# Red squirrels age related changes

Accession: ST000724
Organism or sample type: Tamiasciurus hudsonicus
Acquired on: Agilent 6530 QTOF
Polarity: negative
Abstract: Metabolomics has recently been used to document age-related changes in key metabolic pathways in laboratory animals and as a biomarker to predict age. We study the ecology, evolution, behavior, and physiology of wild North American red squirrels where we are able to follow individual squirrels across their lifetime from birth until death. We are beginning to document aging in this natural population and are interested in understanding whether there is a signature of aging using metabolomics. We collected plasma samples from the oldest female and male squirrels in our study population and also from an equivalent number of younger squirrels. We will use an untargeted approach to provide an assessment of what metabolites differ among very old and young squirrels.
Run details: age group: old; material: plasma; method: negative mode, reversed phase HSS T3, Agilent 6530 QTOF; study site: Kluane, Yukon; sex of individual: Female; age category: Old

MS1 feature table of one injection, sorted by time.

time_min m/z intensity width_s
22.26 734.403 1.9e3 6
22.26 651.382 1.8e3 2
22.26 776.431 1.7e3 5
22.26 503.322 1.7e3 5
22.27 665.392 9.6e3 3
22.27 862.553 6.7e3 9
22.27 684.370 5.9e3 3
22.27 650.370 4.9e3 4
22.27 750.421 3.8e3 7
22.27 686.379 3.2e3 3
22.27 523.363 1.9e3 4
22.27 726.408 1.8e3 4
22.27 810.441 1.8e3 5
22.27 595.354 5.7e3 2
22.27 397.171 5.2e3 3
22.27 502.297 3.7e3 4
22.27 411.310 3.5e3 7
22.27 678.407 3.4e3 2
22.27 722.403 3.0e3 3
22.27 275.170 2.8e3 7
22.27 738.418 2.5e3 9
22.27 426.173 2.4e3 4
22.27 453.313 2.2e3 3
22.27 598.301 2.1e3 5
22.27 630.321 1.9e3 3
22.27 698.404 1.7e3 5
22.28 577.375 7.9e3 3
22.28 376.156 6.2e3 3
22.28 816.508 6.0e3 5
22.28 629.518 5.0e3 3
22.28 343.248 3.7e3 4
22.28 595.489 3.4e3 3
22.28 614.346 3.3e3 3
22.28 643.532 3.1e3 3
22.29 609.347 7.6e3 6
22.29 626.280 6.6e3 7
22.29 664.385 5.7e3 4
22.29 612.264 5.0e3 7
22.29 409.278 3.7e3 3
22.30 481.322 4.8e3 5
22.30 461.325 3.7e3 4
22.31 469.347 4.6e3 3
22.31 619.431 2.4e3 4
22.32 526.297 3.0e3 3
22.32 451.317 2.1e3 3
22.32 345.209 6.3e3 3
22.32 389.270 3.8e3 7
22.32 454.296 3.3e3 2
22.32 324.254 2.8e3 4
22.32 455.326 2.3e3 6
22.32 463.319 2.2e3 4
22.33 295.228 1.1e4 3
22.33 327.252 7.1e3 3
22.33 947.609 5.1e3 3
22.33 683.353 5.0e3 2
22.33 703.342 3.6e3 3
22.33 680.378 2.1e3 6
22.33 399.126 1.9e3 3
22.33 975.640 1.7e3 4
22.34 682.339 7.0e3 3
22.34 487.340 3.2e3 2
22.34 980.589 2.9e3 2
22.34 806.504 2.8e3 5
22.34 357.162 2.6e3 4
22.34 973.625 2.3e3 3
22.34 937.571 2.2e3 3
22.34 395.192 2.2e3 4
22.34 943.588 2.0e3 2
22.34 409.210 1.8e3 4
22.34 807.496 1.7e3 9
22.34 369.210 1.6e3 4
22.35 656.379 6.9e3 3
22.35 981.604 3.0e3 3
22.35 472.157 2.6e3 4
22.35 689.380 2.2e3 3
22.35 910.575 2.0e3 2
22.35 983.617 1.7e3 3
22.35 693.396 1.7e3 5
22.36 580.320 9.6e3 4
22.36 924.596 8.8e3 3
22.36 779.447 2.5e3 3
22.36 646.364 2.2e3 4
22.36 780.445 2.1e3 5
22.36 445.295 2.0e3 4
22.36 447.134 1.9e3 6
22.36 781.446 1.8e3 4
22.37 325.274 1.0e4 4
22.37 502.295 6.8e3 4
22.37 658.346 3.2e3 3
22.37 907.544 2.0e3 3
22.37 662.369 6.3e3 3
22.37 738.393 5.4e3 3
22.37 463.335 4.3e3 3
22.37 460.285 4.0e3 2
22.37 503.305 2.4e3 3
22.37 936.556 1.7e3 4
22.38 144.923 5.2e3 4
22.38 323.257 4.0e3 10
22.38 710.387 3.2e3 2
22.38 713.425 2.8e3 3
